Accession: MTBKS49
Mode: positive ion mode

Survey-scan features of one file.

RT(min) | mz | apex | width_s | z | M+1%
1.59 | 710.989 | 4.7e1 | 9 | - | -
1.59 | 517.101 | 4.4e1 | 5 | - | -
1.60 | 492.976 | 9.9e1 | 7 | - | -
1.60 | 532.982 | 9.7e1 | 6 | - | -
1.60 | 960.001 | 5.6e1 | 8 | - | -
1.60 | 735.037 | 5.1e1 | 7 | - | -
1.60 | 744.953 | 4.3e1 | 5 | - | -
1.61 | 460.026 | 8.5e1 | 5 | - | -
1.61 | 656.029 | 7.8e1 | 8 | - | -
1.61 | 253.962 | 7.3e1 | 10 | - | -
1.61 | 1057.915 | 6.7e1 | 5 | - | -
1.61 | 1054.917 | 5.7e1 | 3 | - | -
1.61 | 711.994 | 5.0e1 | 5 | - | -
1.61 | 658.030 | 4.9e1 | 5 | - | -
1.61 | 704.016 | 4.8e1 | 8 | - | -
1.61 | 710.003 | 4.6e1 | 5 | - | -
1.62 | 251.966 | 1.4e2 | 7 | - | -
1.62 | 178.036 | 1.3e2 | 12 | - | -
1.62 | 690.005 | 1.1e2 | 3 | - | -
1.62 | 292.990 | 1.1e2 | 9 | - | -
1.62 | 730.040 | 6.8e1 | 7 | 1 | 46
1.62 | 639.035 | 1.8e2 | 5 | - | -
1.62 | 637.034 | 9.1e1 | 9 | - | -
1.62 | 460.020 | 7.5e1 | 12 | - | -
1.62 | 972.985 | 6.9e1 | 8 | - | -
1.62 | 736.036 | 6.4e1 | 5 | - | -
1.62 | 674.028 | 5.2e1 | 8 | - | -
1.62 | 628.009 | 4.8e1 | 6 | - | -
1.63 | 641.031 | 1.1e2 | 5 | - | -
1.63 | 948.057 | 7.7e1 | 5 | - | -
1.63 | 145.048 | 6.2e1 | 7 | - | -
1.63 | 953.010 | 5.6e1 | 4 | - | -
1.63 | 950.044 | 5.1e1 | 4 | - | -
1.63 | 720.032 | 5.0e1 | 3 | - | -
1.64 | 700.020 | 8.8e1 | 5 | 1 | 34
1.64 | 718.028 | 7.5e1 | 18 | - | -
1.64 | 364.971 | 4.6e1 | 4 | - | -
1.65 | 294.985 | 7.7e1 | 4 | - | -
1.66 | 281.049 | 5.7e1 | 10 | - | -
1.66 | 291.969 | 5.5e1 | 7 | - | -
1.67 | 413.007 | 8.5e1 | 10 | - | -
1.67 | 263.013 | 5.4e1 | 3 | - | -
1.67 | 211.964 | 1.1e2 | 8 | - | -
1.67 | 326.968 | 1.0e2 | 7 | - | -
1.67 | 252.971 | 9.3e1 | 8 | - | -
1.67 | 231.973 | 8.9e1 | 9 | - | -
1.67 | 169.975 | 8.7e1 | 6 | - | -
1.67 | 394.004 | 4.5e1 | 6 | - | -
1.68 | 224.972 | 7.9e1 | 7 | - | -
1.68 | 281.053 | 6.1e1 | 9 | - | -
1.69 | 289.983 | 1.0e2 | 4 | - | -
1.69 | 364.963 | 4.4e1 | 8 | - | -
1.70 | 228.965 | 1.6e2 | 7 | - | -
1.70 | 256.128 | 5.5e1 | 5 | - | -
1.70 | 396.999 | 5.0e1 | 5 | - | -
1.70 | 378.980 | 4.7e1 | 7 | - | -
1.71 | 261.059 | 1.1e2 | 7 | - | -
1.71 | 185.970 | 8.3e1 | 6 | - | -
1.71 | 147.937 | 5.5e1 | 15 | - | -
1.71 | 142.990 | 5.2e1 | 5 | - | -
1.71 | 291.973 | 4.9e1 | 5 | - | -
1.72 | 502.116 | 1.9e2 | 4 | 1 | 21
1.72 | 141.960 | 1.7e2 | 7 | - | -
1.72 | 186.979 | 9.6e1 | 12 | - | -
1.72 | 185.974 | 8.2e1 | 5 | - | -
1.73 | 184.985 | 2.1e2 | 13 | - | -
1.73 | 182.963 | 7.1e1 | 12 | - | -
1.73 | 154.968 | 5.3e1 | 14 | - | -
1.73 | 546.127 | 1.5e2 | 3 | 2 | 42
1.74 | 160.108 | 5.1e1 | 4 | - | -
1.75 | 142.992 | 5.6e1 | 6 | - | -
1.76 | 140.996 | 1.3e2 | 11 | - | -
1.76 | 101.966 | 1.2e2 | 10 | - | -
1.76 | 139.989 | 6.3e1 | 9 | - | -
1.77 | 287.966 | 5.6e1 | 5 | - | -
1.78 | 707.182 | 1.2e2 | 3 | 2 | 60
1.78 | 424.105 | 5.8e1 | 6 | - | -
1.79 | 319.988 | 8.1e1 | 8 | - | -
1.79 | 308.978 | 7.1e1 | 4 | - | -
1.79 | 368.976 | 6.8e1 | 7 | - | -
1.79 | 143.997 | 6.6e1 | 4 | - | -
1.79 | 380.999 | 6.2e1 | 5 | - | -
1.79 | 281.049 | 5.5e1 | 9 | - | -
1.80 | 366.979 | 1.6e2 | 7 | - | -
1.80 | 277.035 | 9.0e1 | 5 | - | -
1.80 | 257.003 | 8.0e1 | 6 | - | -
1.80 | 113.034 | 5.2e1 | 6 | - | -
1.80 | 416.854 | 4.9e1 | 3 | - | -
1.81 | 290.976 | 1.2e2 | 3 | - | -
1.81 | 939.181 | 1.1e2 | 3 | - | -
1.81 | 219.973 | 7.4e1 | 8 | - | -
1.81 | 220.961 | 7.1e1 | 8 | - | -
1.81 | 257.007 | 6.7e1 | 4 | - | -
1.82 | 294.973 | 1.5e2 | 4 | 1 | 19
1.82 | 941.182 | 6.6e1 | 5 | - | -
1.82 | 482.108 | 5.1e1 | 6 | - | -
1.82 | 418.857 | 5.0e1 | 4 | - | -
1.82 | 145.991 | 4.9e1 | 3 | - | -
1.83 | 294.976 | 1.7e2 | 4 | 1 | 17
1.83 | 254.983 | 1.3e2 | 7 | - | -
1.83 | 408.999 | 8.5e1 | 6 | - | -
1.83 | 305.997 | 7.8e1 | 2 | - | -
1.83 | 189.956 | 7.8e1 | 7 | - | -
1.83 | 307.989 | 7.5e1 | 5 | - | -
1.83 | 385.130 | 6.8e1 | 4 | - | -
1.83 | 312.130 | 6.7e1 | 3 | - | -
1.84 | 308.579 | 9.1e1 | 3 | - | -
1.84 | 616.155 | 4.5e1 | 3 | - | -
1.84 | 417.857 | 4.5e1 | 6 | - | -
1.84 | 671.083 | 4.4e1 | 4 | - | -
1.84 | 269.562 | 4.4e1 | 3 | - | -
1.84 | 165.054 | 2.1e2 | 6 | - | -
1.84 | 355.074 | 2.0e2 | 5 | 1 | 23
1.84 | 538.127 | 1.5e2 | 4 | 1 | 31
1.84 | 285.978 | 1.3e2 | 8 | - | -
1.84 | 136.075 | 1.0e2 | 6 | - | -
1.84 | 669.084 | 1.0e2 | 4 | - | -
1.84 | 335.038 | 9.8e1 | 4 | - | -
1.84 | 275.562 | 9.6e1 | 3 | - | -
1.84 | 409.083 | 8.2e1 | 4 | - | -
1.84 | 143.995 | 7.0e1 | 6 | - | -
1.84 | 336.035 | 5.8e1 | 3 | - | -
1.84 | 287.975 | 4.5e1 | 7 | - | -
1.84 | 463.907 | 4.3e1 | 5 | - | -
1.84 | 741.044 | 4.3e1 | 4 | - | -
1.85 | 213.975 | 1.9e2 | 7 | - | -
1.85 | 241.154 | 1.5e2 | 20 | - | -
1.85 | 298.567 | 1.0e2 | 4 | - | -
1.85 | 322.994 | 6.8e1 | 5 | - | -
1.85 | 226.988 | 5.3e1 | 6 | - | -
1.86 | 166.069 | 9.1e1 | 5 | - | -
1.86 | 420.859 | 6.6e1 | 7 | 1 | 40
1.87 | 328.124 | 6.2e1 | 5 | - | -
1.89 | 300.107 | 4.6e1 | 9 | - | -
1.90 | 362.086 | 1.2e2 | 3 | - | -
1.92 | 778.303 | 8.6e1 | 3 | - | -
1.92 | 784.290 | 5.7e1 | 4 | - | -
1.92 | 896.317 | 5.4e1 | 5 | - | -
1.93 | 550.179 | 6.3e1 | 8 | 1 | 27
1.93 | 411.073 | 5.3e1 | 3 | - | -
1.94 | 138.092 | 1.9e2 | 8 | 1 | 13
1.94 | 122.069 | 8.6e1 | 6 | - | -
1.94 | 147.937 | 5.3e1 | 10 | - | -
1.95 | 297.162 | 8.5e1 | 2 | - | -
1.95 | 589.162 | 8.1e1 | 3 | - | -
1.95 | 726.244 | 6.1e1 | 2 | - | -
1.95 | 505.989 | 2.1e2 | 4 | 1 | 23
1.95 | 428.035 | 1.9e2 | 3 | - | -
1.95 | 192.051 | 1.6e2 | 4 | 1 | 9
1.95 | 583.164 | 1.5e2 | 4 | 1 | 40
1.95 | 511.985 | 1.1e2 | 4 | - | -
1.95 | 140.996 | 8.6e1 | 5 | - | -
1.95 | 267.979 | 5.5e1 | 4 | - | -
1.95 | 142.072 | 4.6e1 | 3 | - | -
1.95 | 149.934 | 4.4e1 | 8 | - | -
1.96 | 583.168 | 1.7e2 | 2 | 1 | 35
1.96 | 505.993 | 1.4e2 | 5 | - | -
1.96 | 265.981 | 9.7e1 | 4 | - | -
1.96 | 291.173 | 6.7e1 | 3 | - | -
1.97 | 138.978 | 6.5e1 | 4 | - | -
1.98 | 164.075 | 5.8e1 | 5 | - | -
1.99 | 147.049 | 2.1e2 | 5 | - | -
1.99 | 133.105 | 1.5e2 | 10 | - | -
1.99 | 180.069 | 5.2e1 | 5 | - | -
2.00 | 152.055 | 5.8e1 | 4 | - | -
2.00 | 152.058 | 5.8e1 | 5 | - | -
2.01 | 626.018 | 6.7e1 | 4 | - | -
2.01 | 140.956 | 4.4e1 | 3 | - | -
2.03 | 137.967 | 4.7e1 | 8 | - | -
2.04 | 140.035 | 1.6e2 | 4 | - | -
2.05 | 114.959 | 7.2e1 | 34 | - | -
2.06 | 186.954 | 7.2e1 | 5 | - | -
2.06 | 460.227 | 5.4e1 | 8 | - | -
2.07 | 140.995 | 1.2e2 | 15 | - | -
2.09 | 186.984 | 7.7e1 | 5 | - | -
2.10 | 195.069 | 6.5e1 | 4 | - | -
2.10 | 140.952 | 5.4e1 | 13 | - | -
2.10 | 133.976 | 4.6e1 | 15 | - | -
2.10 | 177.057 | 4.6e1 | 4 | - | -
2.11 | 186.971 | 1.5e2 | 6 | - | -
2.11 | 538.126 | 5.2e1 | 3 | - | -
2.11 | 297.084 | 5.0e1 | 3 | - | -
2.11 | 229.154 | 9.3e1 | 8 | - | -
2.11 | 262.972 | 4.3e1 | 6 | - | -
2.13 | 124.040 | 6.9e1 | 4 | - | -
2.14 | 241.934 | 8.9e1 | 4 | - | -
2.15 | 386.930 | 9.6e1 | 3 | - | -
2.15 | 138.980 | 7.4e1 | 9 | - | -
2.15 | 203.082 | 5.0e1 | 4 | - | -
2.16 | 144.005 | 8.5e1 | 6 | - | -
2.16 | 240.928 | 7.5e1 | 5 | - | -
2.16 | 258.939 | 4.4e1 | 5 | - | -
2.16 | 384.936 | 2.1e2 | 4 | - | -
2.16 | 340.924 | 1.4e2 | 4 | - | -
2.16 | 381.928 | 1.0e2 | 3 | - | -
2.16 | 197.930 | 8.3e1 | 5 | - | -
2.16 | 286.934 | 8.2e1 | 4 | - | -
2.16 | 382.934 | 8.0e1 | 4 | - | -
2.16 | 144.008 | 7.7e1 | 4 | - | -
2.16 | 284.959 | 7.2e1 | 4 | - | -
2.16 | 199.929 | 5.5e1 | 5 | - | -
2.16 | 374.905 | 4.7e1 | 4 | - | -
2.16 | 169.966 | 4.4e1 | 7 | - | -
2.17 | 419.048 | 1.1e2 | 5 | - | -
2.17 | 124.983 | 1.1e2 | 5 | - | -
2.17 | 163.990 | 6.2e1 | 5 | - | -
2.17 | 247.925 | 6.1e1 | 3 | - | -
2.17 | 421.035 | 5.9e1 | 5 | - | -
2.17 | 514.040 | 5.6e1 | 4 | - | -
2.18 | 355.076 | 7.9e1 | 3 | - | -
2.18 | 321.042 | 6.3e1 | 3 | - | -
2.18 | 421.042 | 4.8e1 | 5 | - | -
2.18 | 137.062 | 4.4e1 | 3 | - | -
2.19 | 306.097 | 6.3e1 | 2 | - | -
2.19 | 153.051 | 5.8e1 | 4 | - | -
2.21 | 297.083 | 5.1e1 | 28 | - | -
2.23 | 323.062 | 1.3e2 | 3 | 2 | 22
2.24 | 383.042 | 4.4e1 | 4 | - | -
2.25 | 186.972 | 1.4e2 | 4 | - | -
2.26 | 178.126 | 1.1e2 | 4 | - | -
2.26 | 140.953 | 6.8e1 | 14 | - | -
2.26 | 128.952 | 5.7e1 | 35 | - | -
2.27 | 286.139 | 1.8e2 | 7 | - | -
2.27 | 140.993 | 1.1e2 | 3 | - | -
2.28 | 403.018 | 1.2e2 | 5 | - | -
2.28 | 354.004 | 7.2e1 | 4 | - | -
2.28 | 325.139 | 5.9e1 | 3 | - | -
2.29 | 403.014 | 1.2e2 | 4 | - | -
2.29 | 142.003 | 4.8e1 | 5 | - | -
2.29 | 139.041 | 4.5e1 | 4 | - | -
2.30 | 229.995 | 9.3e1 | 5 | - | -
2.30 | 271.073 | 6.3e1 | 4 | - | -
2.30 | 504.060 | 4.8e1 | 4 | - | -
2.31 | 249.984 | 8.2e1 | 7 | - | -
2.31 | 502.066 | 7.2e1 | 4 | - | -
2.31 | 147.936 | 6.5e1 | 9 | - | -
2.31 | 334.024 | 6.0e1 | 3 | - | -
2.32 | 206.063 | 1.0e2 | 3 | - | -
2.32 | 520.006 | 9.9e1 | 6 | - | -
2.32 | 322.213 | 9.6e1 | 4 | - | -
2.32 | 371.128 | 8.6e1 | 5 | 1 | 22
2.32 | 180.021 | 6.3e1 | 6 | - | -
2.32 | 174.021 | 5.5e1 | 5 | - | -
2.32 | 168.048 | 5.4e1 | 3 | - | -
2.32 | 245.990 | 4.5e1 | 6 | - | -
2.33 | 224.077 | 1.7e2 | 3 | 1 | 15
2.33 | 247.989 | 1.6e2 | 7 | - | -
2.33 | 667.067 | 1.6e2 | 3 | - | -
2.33 | 386.131 | 1.4e2 | 3 | - | -
2.33 | 206.067 | 1.4e2 | 5 | - | -
2.33 | 174.094 | 1.2e2 | 5 | - | -
2.33 | 442.049 | 1.2e2 | 4 | 1 | 33
2.33 | 129.038 | 1.1e2 | 7 | - | -
2.33 | 669.064 | 9.9e1 | 3 | - | -
2.33 | 279.997 | 8.9e1 | 4 | - | -
2.33 | 131.011 | 7.7e1 | 6 | - | -
2.33 | 177.055 | 7.2e1 | 8 | - | -
2.33 | 101.042 | 5.8e1 | 6 | - | -
2.33 | 262.992 | 5.8e1 | 6 | - | -
2.33 | 366.035 | 5.4e1 | 4 | - | -
2.33 | 525.997 | 5.3e1 | 5 | - | -
2.33 | 262.007 | 5.0e1 | 4 | - | -
2.34 | 209.045 | 1.4e2 | 5 | - | -
2.34 | 227.076 | 8.4e1 | 2 | - | -
2.34 | 165.060 | 8.1e1 | 3 | - | -
2.34 | 180.065 | 5.9e1 | 4 | - | -
2.34 | 223.060 | 4.7e1 | 5 | - | -
2.35 | 164.072 | 8.5e1 | 3 | - | -
2.35 | 192.067 | 5.2e1 | 3 | - | -
2.36 | 321.092 | 9.5e1 | 4 | - | -
2.36 | 211.081 | 6.5e1 | 4 | - | -
2.38 | 186.971 | 1.3e2 | 3 | - | -
2.39 | 140.994 | 1.1e2 | 13 | - | -
2.39 | 139.988 | 8.5e1 | 32 | - | -
2.39 | 130.968 | 4.5e1 | 8 | - | -
2.40 | 247.129 | 7.2e1 | 4 | - | -
2.44 | 831.118 | 6.9e1 | 3 | - | -
2.44 | 320.004 | 7.1e1 | 10 | - | -
2.44 | 145.052 | 4.7e1 | 11 | - | -
2.45 | 534.963 | 1.4e2 | 10 | - | -
2.45 | 536.970 | 1.2e2 | 11 | - | -
2.45 | 149.933 | 4.5e1 | 21 | - | -
2.46 | 523.979 | 9.6e1 | 8 | - | -
2.48 | 630.144 | 1.1e2 | 4 | - | -
2.48 | 686.060 | 6.1e1 | 2 | - | -
2.48 | 465.964 | 4.6e1 | 6 | - | -
2.49 | 121.084 | 2.2e2 | 4 | - | -
2.49 | 131.050 | 1.5e2 | 4 | - | -
2.49 | 524.980 | 1.1e2 | 10 | - | -
2.49 | 149.061 | 6.9e1 | 3 | - | -
2.49 | 103.055 | 6.2e1 | 3 | - | -
2.49 | 485.212 | 2.2e2 | 4 | 1 | 37
2.50 | 519.976 | 9.3e1 | 6 | - | -
2.50 | 368.091 | 9.3e1 | 7 | - | -
2.50 | 178.049 | 7.1e1 | 3 | - | -
2.50 | 394.201 | 6.9e1 | 4 | - | -
2.50 | 683.049 | 6.1e1 | 3 | - | -
2.50 | 178.087 | 5.7e1 | 3 | - | -
2.50 | 399.080 | 5.5e1 | 6 | - | -
2.50 | 239.045 | 4.4e1 | 4 | - | -
2.51 | 518.980 | 2.1e2 | 8 | - | -
2.51 | 369.110 | 1.7e2 | 6 | 1 | 21
2.51 | 423.029 | 7.2e1 | 4 | - | -
2.51 | 463.967 | 6.9e1 | 6 | - | -
2.51 | 291.116 | 6.9e1 | 4 | - | -
2.51 | 417.123 | 5.5e1 | 4 | - | -
2.51 | 401.104 | 5.4e1 | 10 | - | -
2.51 | 383.091 | 4.8e1 | 9 | - | -
2.51 | 860.084 | 4.7e1 | 4 | - | -
2.51 | 205.043 | 4.5e1 | 4 | - | -
2.51 | 535.966 | 4.5e1 | 11 | - | -
2.51 | 207.062 | 4.4e1 | 4 | - | -
2.52 | 147.065 | 8.8e1 | 8 | - | -
2.52 | 291.110 | 8.0e1 | 3 | - | -
2.52 | 538.976 | 7.3e1 | 9 | - | -
2.55 | 432.858 | 6.0e1 | 3 | - | -
2.55 | 133.978 | 4.5e1 | 4 | - | -
2.56 | 384.014 | 9.5e1 | 4 | - | -
2.56 | 434.860 | 7.5e1 | 5 | - | -
2.56 | 460.191 | 4.6e1 | 3 | - | -
2.57 | 358.088 | 1.1e2 | 4 | - | -
2.57 | 169.051 | 8.7e1 | 4 | - | -
2.57 | 717.118 | 6.7e1 | 3 | - | -
2.57 | 182.963 | 6.7e1 | 12 | - | -
2.57 | 342.116 | 5.7e1 | 3 | - | -
2.57 | 387.020 | 5.1e1 | 3 | - | -
2.57 | 555.067 | 4.6e1 | 3 | - | -
2.57 | 163.985 | 4.6e1 | 4 | - | -
2.57 | 380.016 | 4.4e1 | 3 | - | -
2.58 | 265.995 | 1.3e2 | 4 | - | -
2.58 | 267.991 | 6.9e1 | 3 | - | -
2.59 | 132.086 | 7.6e1 | 3 | - | -
2.60 | 308.131 | 1.2e2 | 4 | - | -
2.60 | 130.085 | 6.1e1 | 3 | - | -
2.60 | 194.085 | 1.4e2 | 4 | - | -
2.60 | 162.058 | 5.4e1 | 9 | - | -
2.61 | 139.989 | 7.0e1 | 12 | - | -
2.61 | 137.965 | 5.4e1 | 15 | - | -
2.63 | 140.954 | 6.0e1 | 6 | - | -
2.63 | 101.507 | 5.7e1 | 18 | - | -
2.63 | 114.957 | 5.7e1 | 8 | - | -
2.63 | 177.054 | 5.1e1 | 20 | - | -
2.64 | 186.971 | 1.3e2 | 5 | - | -
2.64 | 145.955 | 1.3e2 | 28 | - | -
2.64 | 202.110 | 7.4e1 | 3 | - | -
2.64 | 276.039 | 6.0e1 | 3 | - | -
2.64 | 297.084 | 4.6e1 | 7 | - | -
2.66 | 158.962 | 1.5e2 | 51 | - | -
2.66 | 140.993 | 1.2e2 | 6 | - | -
2.66 | 138.980 | 9.3e1 | 43 | - | -
2.66 | 289.069 | 1.7e2 | 5 | - | -
2.66 | 271.070 | 1.3e2 | 3 | - | -
2.66 | 146.064 | 7.7e1 | 12 | - | -
2.67 | 154.968 | 8.7e1 | 16 | - | -
2.67 | 434.123 | 7.0e1 | 4 | - | -
2.69 | 114.961 | 5.9e1 | 6 | - | -
2.69 | 142.990 | 5.1e1 | 8 | - | -
2.71 | 158.082 | 9.6e1 | 12 | - | -
2.71 | 133.975 | 5.1e1 | 15 | - | -
2.72 | 341.137 | 4.5e1 | 3 | - | -
2.74 | 138.982 | 9.2e1 | 5 | - | -
2.77 | 725.120 | 1.3e2 | 5 | 1 | 42
2.77 | 721.126 | 6.2e1 | 4 | - | -
2.77 | 724.133 | 5.9e1 | 6 | - | -
2.77 | 449.058 | 5.6e1 | 4 | - | -
2.77 | 367.982 | 5.3e1 | 4 | - | -
2.77 | 698.079 | 1.0e2 | 4 | - | -
2.77 | 454.056 | 7.3e1 | 6 | - | -
2.77 | 373.970 | 5.3e1 | 4 | - | -
2.77 | 529.015 | 4.5e1 | 4 | - | -
2.77 | 750.063 | 4.4e1 | 4 | - | -
2.78 | 367.124 | 2.2e2 | 4 | 1 | 23
2.78 | 935.167 | 2.1e2 | 3 | 1 | 37
2.78 | 170.099 | 1.8e2 | 3 | - | -
2.78 | 898.128 | 1.3e2 | 3 | - | -
2.78 | 365.973 | 1.0e2 | 4 | 1 | 20
2.78 | 775.088 | 9.5e1 | 2 | - | -
2.78 | 171.106 | 9.5e1 | 3 | - | -
2.78 | 204.106 | 9.1e1 | 4 | - | -
2.78 | 575.021 | 8.9e1 | 5 | - | -
2.78 | 363.973 | 8.8e1 | 4 | - | -
2.78 | 531.097 | 8.3e1 | 4 | - | -
2.78 | 774.089 | 7.8e1 | 2 | - | -
2.78 | 362.972 | 7.3e1 | 3 | - | -
2.78 | 1552.145 | 7.0e1 | 5 | - | -
2.78 | 700.074 | 6.7e1 | 3 | - | -
2.78 | 1014.109 | 6.7e1 | 3 | - | -
2.78 | 359.973 | 6.5e1 | 5 | - | -
2.78 | 382.136 | 6.4e1 | 3 | - | -
2.78 | 939.166 | 6.1e1 | 3 | - | -
2.78 | 292.016 | 6.0e1 | 5 | - | -
2.78 | 199.062 | 5.9e1 | 2 | - | -
2.78 | 1141.014 | 5.9e1 | 3 | 1 | 47
2.78 | 480.100 | 5.7e1 | 3 | - | -
2.78 | 156.083 | 5.4e1 | 4 | - | -
2.78 | 518.056 | 5.2e1 | 3 | - | -
2.78 | 1550.156 | 5.2e1 | 3 | - | -
2.78 | 1045.074 | 5.2e1 | 2 | - | -
2.78 | 608.112 | 5.1e1 | 3 | - | -
2.78 | 361.969 | 4.9e1 | 3 | - | -
